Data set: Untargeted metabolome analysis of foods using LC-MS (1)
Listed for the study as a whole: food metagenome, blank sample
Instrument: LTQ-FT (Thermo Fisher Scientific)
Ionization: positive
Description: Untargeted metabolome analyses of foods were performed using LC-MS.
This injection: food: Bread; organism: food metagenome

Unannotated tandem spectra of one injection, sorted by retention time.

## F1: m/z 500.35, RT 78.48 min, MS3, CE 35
M/Z = 163.009; 441.293; 442.287
intensity = 5; 100; 23

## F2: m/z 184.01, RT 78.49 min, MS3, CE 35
M/Z = 59.973; 85.973; 124.922; 166.008
intensity = 4; 100; 45; 14

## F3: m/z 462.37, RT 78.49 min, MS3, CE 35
M/Z = 163.072; 180.981; 403.357
intensity = 4; 100; 16

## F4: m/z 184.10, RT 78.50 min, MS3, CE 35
M/Z = 59.900; 86.030; 124.903
intensity = 7; 100; 45

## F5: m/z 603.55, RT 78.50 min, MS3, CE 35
M/Z = 175.267; 181.126; 191.222; 203.317; 216.762; 245.035; 247.384; 263.021; 265.212; 275.668; 292.490; 301.396; 319.224; 325.435; 339.201; 341.236; 477.476; 529.427
intensity = 21; 19; 31; 30; 14; 34; 48; 28; 95; 15; 17; 16; 100; 19; 28; 25; 21; 68

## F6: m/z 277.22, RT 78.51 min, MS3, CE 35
M/Z = 120.977; 135.089; 147.112; 149.033; 151.070; 159.033; 161.195; 162.999; 165.025; 171.176; 185.142; 193.160; 207.170; 221.156; 231.104; 235.160; 241.194; 259.217
intensity = 10; 26; 10; 26; 9; 10; 13; 21; 16; 9; 18; 13; 15; 37; 16; 12; 32; 100

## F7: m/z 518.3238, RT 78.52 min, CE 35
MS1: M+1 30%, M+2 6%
M/Z = 184.040; 185.113; 500.449; 501.426
intensity = 84; 7; 100; 43

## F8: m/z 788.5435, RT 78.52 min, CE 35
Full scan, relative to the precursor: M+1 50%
M/Z = 603.597
intensity = 100

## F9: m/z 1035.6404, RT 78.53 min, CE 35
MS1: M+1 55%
M/Z = 500.438; 518.270; 532.250; 701.365
intensity = 29; 100; 8; 15

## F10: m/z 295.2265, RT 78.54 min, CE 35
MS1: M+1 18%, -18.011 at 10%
M/Z = 259.142; 277.232
intensity = 5; 100

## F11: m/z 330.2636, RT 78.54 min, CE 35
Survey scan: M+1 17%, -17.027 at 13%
M/Z = 155.007; 171.015; 172.818; 211.169; 277.286; 295.250; 312.315
intensity = 20; 5; 37; 9; 47; 54; 100

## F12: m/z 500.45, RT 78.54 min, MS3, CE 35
M/Z = 163.042; 441.354; 442.309
intensity = 4; 100; 22

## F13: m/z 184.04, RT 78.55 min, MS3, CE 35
M/Z = 59.976; 70.934; 85.931; 124.983; 166.010
intensity = 6; 6; 100; 42; 9

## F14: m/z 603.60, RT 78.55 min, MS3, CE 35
M/Z = 175.339; 189.109; 193.152; 207.312; 227.051; 247.246; 249.443; 263.453; 265.362; 285.106; 319.542; 321.304; 325.721; 341.326; 493.847; 511.331; 529.701; 547.377
intensity = 19; 13; 12; 29; 13; 41; 26; 44; 100; 22; 50; 35; 17; 28; 23; 15; 44; 14

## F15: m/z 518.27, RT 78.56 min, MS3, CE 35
M/Z = 183.978; 500.421
intensity = 75; 100

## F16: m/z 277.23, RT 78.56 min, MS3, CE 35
M/Z = 121.094; 134.993; 147.031; 149.056; 151.035; 161.002; 163.057; 165.032; 175.165; 181.111; 193.160; 195.085; 207.144; 221.160; 231.128; 235.153; 241.256; 259.255
intensity = 15; 31; 14; 37; 22; 18; 27; 20; 19; 15; 19; 14; 22; 32; 24; 16; 56; 100

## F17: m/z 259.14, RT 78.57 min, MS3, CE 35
M/Z = 109.021; 145.235; 156.932; 170.747; 179.269; 185.082; 187.011; 203.087; 217.167; 231.512; 241.136
intensity = 5; 5; 12; 14; 17; 5; 10; 4; 8; 6; 100

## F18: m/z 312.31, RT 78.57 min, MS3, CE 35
M/Z = 90.915; 95.221; 171.923; 193.028; 277.383; 282.485; 294.381; 295.226
intensity = 9; 5; 7; 7; 18; 65; 100; 19

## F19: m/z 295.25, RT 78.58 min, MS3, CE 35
M/Z = 164.890; 170.925; 241.344; 277.170
intensity = 5; 7; 5; 100

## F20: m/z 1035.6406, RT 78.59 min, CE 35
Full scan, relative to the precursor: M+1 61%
M/Z = 500.382; 518.376; 532.209; 701.339; 976.505
intensity = 41; 100; 7; 14; 4

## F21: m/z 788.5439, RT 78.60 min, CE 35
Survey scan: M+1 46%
M/Z = 603.601
intensity = 100

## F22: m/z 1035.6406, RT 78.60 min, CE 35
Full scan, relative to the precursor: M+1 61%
M/Z = 501.611; 518.317; 519.271; 533.263; 701.289; 702.169
intensity = 8; 100; 59; 4; 10; 9

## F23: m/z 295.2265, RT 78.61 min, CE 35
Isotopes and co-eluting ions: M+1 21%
M/Z = 211.052; 277.175
intensity = 4; 100

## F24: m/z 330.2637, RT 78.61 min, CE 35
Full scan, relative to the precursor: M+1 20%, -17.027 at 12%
M/Z = 155.019; 211.129; 224.927; 259.262; 277.271; 295.073; 312.278
intensity = 28; 13; 6; 5; 69; 100; 71

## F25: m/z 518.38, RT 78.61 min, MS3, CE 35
M/Z = 184.128; 500.399
intensity = 100; 79

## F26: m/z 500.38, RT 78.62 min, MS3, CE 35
M/Z = 380.762; 441.348
intensity = 17; 100

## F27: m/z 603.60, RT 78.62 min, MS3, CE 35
M/Z = 192.917; 201.014; 229.277; 245.192; 249.509; 255.449; 263.044; 265.317; 291.119; 301.285; 319.256; 339.542; 341.588; 349.660; 417.357; 429.590; 529.536; 547.372
intensity = 11; 15; 13; 19; 10; 12; 13; 100; 15; 11; 34; 17; 12; 10; 12; 12; 17; 17

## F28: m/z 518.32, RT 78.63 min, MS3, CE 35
M/Z = 184.068; 500.420
intensity = 82; 100

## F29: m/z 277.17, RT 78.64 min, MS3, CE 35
M/Z = 135.126; 147.117; 148.940; 150.992; 157.091; 161.023; 163.163; 173.104; 175.204; 177.305; 189.174; 213.187; 217.136; 221.205; 231.152; 235.148; 241.170; 259.228
intensity = 12; 13; 32; 13; 7; 10; 14; 7; 14; 8; 11; 12; 20; 29; 17; 9; 40; 100

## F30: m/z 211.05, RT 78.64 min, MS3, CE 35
M/Z = 150.652; 175.372; 193.141
intensity = 6; 10; 100

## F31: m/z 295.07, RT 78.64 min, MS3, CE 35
M/Z = 125.236; 135.058; 171.320; 191.027; 192.918; 201.394; 207.125; 211.339; 241.365; 259.352; 277.237
intensity = 5; 7; 16; 4; 9; 8; 5; 15; 8; 6; 100

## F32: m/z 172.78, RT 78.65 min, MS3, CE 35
M/Z = 154.088
intensity = 100

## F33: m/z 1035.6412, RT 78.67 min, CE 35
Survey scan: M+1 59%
M/Z = 500.406; 518.297; 532.259; 701.246; 976.445
intensity = 31; 100; 5; 13; 5

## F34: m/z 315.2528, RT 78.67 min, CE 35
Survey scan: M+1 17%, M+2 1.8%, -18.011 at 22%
M/Z = 182.929; 279.283; 297.178
intensity = 5; 23; 100

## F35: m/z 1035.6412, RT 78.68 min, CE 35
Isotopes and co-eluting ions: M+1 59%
M/Z = 500.364; 501.507; 518.274; 519.248; 532.057; 533.070; 642.544; 701.758
intensity = 55; 34; 100; 83; 17; 9; 5; 28

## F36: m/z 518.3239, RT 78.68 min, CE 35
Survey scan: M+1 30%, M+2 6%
M/Z = 184.037; 185.124; 186.105; 500.400; 501.364; 502.360
intensity = 54; 22; 16; 5; 11; 100

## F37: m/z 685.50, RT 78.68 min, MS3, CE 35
M/Z = 502.617; 626.493
intensity = 41; 100

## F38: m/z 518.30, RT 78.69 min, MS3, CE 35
M/Z = 184.055; 500.441
intensity = 100; 85

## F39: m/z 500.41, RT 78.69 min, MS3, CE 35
M/Z = 142.920; 145.418; 305.236; 441.393
intensity = 6; 6; 11; 100

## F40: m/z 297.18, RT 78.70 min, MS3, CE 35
M/Z = 261.220; 279.266
intensity = 10; 100

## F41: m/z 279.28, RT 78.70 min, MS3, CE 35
M/Z = 109.176; 121.128; 144.891; 147.003; 151.102; 161.145; 163.157; 165.093; 172.938; 177.149; 179.203; 193.247; 195.241; 209.070; 223.101; 233.142; 243.337; 261.226
intensity = 8; 10; 9; 13; 11; 13; 12; 22; 22; 26; 22; 9; 17; 12; 13; 12; 51; 100

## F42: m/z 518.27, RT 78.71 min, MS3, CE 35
M/Z = 184.061; 500.411
intensity = 100; 94

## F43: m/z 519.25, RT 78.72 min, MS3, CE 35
M/Z = 184.063; 185.028; 500.403; 501.546
intensity = 100; 7; 72; 33

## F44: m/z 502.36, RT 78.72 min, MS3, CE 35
M/Z = 148.923; 170.875; 177.160; 280.318; 442.459; 443.317
intensity = 9; 5; 4; 5; 34; 100

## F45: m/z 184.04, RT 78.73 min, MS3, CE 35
M/Z = 60.052; 71.035; 86.035; 125.050; 165.975
intensity = 6; 4; 100; 26; 4

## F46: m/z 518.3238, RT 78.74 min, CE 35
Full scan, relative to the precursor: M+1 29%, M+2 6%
M/Z = 184.098; 500.361
intensity = 89; 100

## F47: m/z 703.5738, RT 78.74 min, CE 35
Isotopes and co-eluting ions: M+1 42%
M/Z = 447.411; 685.610
intensity = 4; 100

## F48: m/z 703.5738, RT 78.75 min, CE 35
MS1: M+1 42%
M/Z = 626.479; 685.484; 686.473
intensity = 7; 100; 12

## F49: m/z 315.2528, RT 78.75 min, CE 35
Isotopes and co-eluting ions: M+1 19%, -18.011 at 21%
M/Z = 183.028; 279.157; 297.170
intensity = 5; 17; 100

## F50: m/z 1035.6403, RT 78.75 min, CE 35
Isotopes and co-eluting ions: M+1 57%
M/Z = 500.339; 501.397; 518.297; 519.409; 532.292; 533.270; 701.223; 702.399; 777.520
intensity = 28; 21; 100; 47; 4; 5; 20; 12; 5

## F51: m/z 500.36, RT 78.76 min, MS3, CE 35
M/Z = 441.334
intensity = 100

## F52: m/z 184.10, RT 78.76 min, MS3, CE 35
M/Z = 59.934; 85.938; 124.943; 166.024
intensity = 10; 100; 45; 6

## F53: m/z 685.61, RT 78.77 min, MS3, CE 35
M/Z = 236.551; 264.454; 331.307; 502.286; 503.055; 626.440; 668.359
intensity = 9; 19; 8; 84; 11; 100; 9

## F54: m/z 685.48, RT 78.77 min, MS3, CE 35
M/Z = 264.364; 502.565; 626.409
intensity = 8; 90; 100

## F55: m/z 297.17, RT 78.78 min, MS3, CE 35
M/Z = 261.316; 279.273
intensity = 7; 100

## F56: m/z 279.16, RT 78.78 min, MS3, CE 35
M/Z = 94.899; 121.139; 123.142; 133.064; 146.961; 147.663; 149.091; 151.153; 161.012; 163.116; 165.171; 191.147; 192.891; 205.310; 209.038; 243.298; 251.366; 261.270
intensity = 9; 12; 9; 6; 20; 9; 11; 9; 9; 8; 9; 21; 9; 8; 15; 66; 10; 100

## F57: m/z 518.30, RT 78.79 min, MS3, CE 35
M/Z = 183.930; 500.357
intensity = 51; 100

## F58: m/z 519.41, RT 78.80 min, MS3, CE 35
M/Z = 170.243; 184.057; 185.070; 231.459; 501.247
intensity = 10; 100; 30; 25; 95

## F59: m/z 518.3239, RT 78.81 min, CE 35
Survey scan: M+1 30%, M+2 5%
M/Z = 184.081; 500.367
intensity = 79; 100

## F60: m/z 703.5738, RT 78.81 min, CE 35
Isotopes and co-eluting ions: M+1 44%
M/Z = 520.544; 626.418; 685.505; 686.563
intensity = 6; 9; 100; 28

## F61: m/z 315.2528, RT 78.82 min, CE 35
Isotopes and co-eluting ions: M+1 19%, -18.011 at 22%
M/Z = 279.210; 297.170
intensity = 19; 100

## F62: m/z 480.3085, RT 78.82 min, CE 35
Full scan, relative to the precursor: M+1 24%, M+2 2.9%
M/Z = 184.079; 338.306; 339.311; 462.348
intensity = 22; 6; 4; 100

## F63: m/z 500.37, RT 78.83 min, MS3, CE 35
M/Z = 441.327
intensity = 100

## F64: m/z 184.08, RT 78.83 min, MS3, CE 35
M/Z = 59.975; 71.048; 85.893; 124.838; 166.057
intensity = 8; 4; 100; 40; 5

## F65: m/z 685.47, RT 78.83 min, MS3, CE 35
M/Z = 264.207; 278.301; 280.258; 502.936; 626.434; 667.352
intensity = 24; 16; 39; 100; 66; 17

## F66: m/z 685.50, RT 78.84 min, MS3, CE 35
M/Z = 270.487; 502.513; 626.544; 632.361
intensity = 8; 100; 100; 10

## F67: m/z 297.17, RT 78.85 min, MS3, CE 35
M/Z = 261.204; 279.246
intensity = 5; 100

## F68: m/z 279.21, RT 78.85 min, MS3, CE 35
M/Z = 123.090; 136.960; 147.221; 149.213; 161.112; 165.070; 167.156; 173.059; 177.218; 179.158; 181.241; 191.099; 193.111; 195.056; 203.329; 209.077; 243.190; 261.300
intensity = 15; 20; 14; 6; 17; 13; 10; 12; 14; 15; 11; 6; 6; 7; 6; 22; 36; 100

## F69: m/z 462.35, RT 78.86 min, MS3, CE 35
M/Z = 180.987; 403.321
intensity = 100; 30

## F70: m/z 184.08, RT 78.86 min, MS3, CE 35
M/Z = 59.953; 86.042; 124.967; 134.034; 166.060
intensity = 14; 100; 49; 6; 17

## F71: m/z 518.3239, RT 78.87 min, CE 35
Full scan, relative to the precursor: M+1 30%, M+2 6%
M/Z = 184.015; 500.449
intensity = 85; 100

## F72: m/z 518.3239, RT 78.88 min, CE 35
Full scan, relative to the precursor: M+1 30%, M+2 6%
M/Z = 183.991; 500.383; 501.450
intensity = 69; 100; 29

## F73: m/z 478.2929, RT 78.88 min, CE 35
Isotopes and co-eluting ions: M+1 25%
M/Z = 337.284; 460.227
intensity = 100; 7

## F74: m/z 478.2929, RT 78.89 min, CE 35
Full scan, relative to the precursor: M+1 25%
M/Z = 183.997; 337.257; 338.322; 339.416; 462.376
intensity = 23; 8; 11; 21; 100
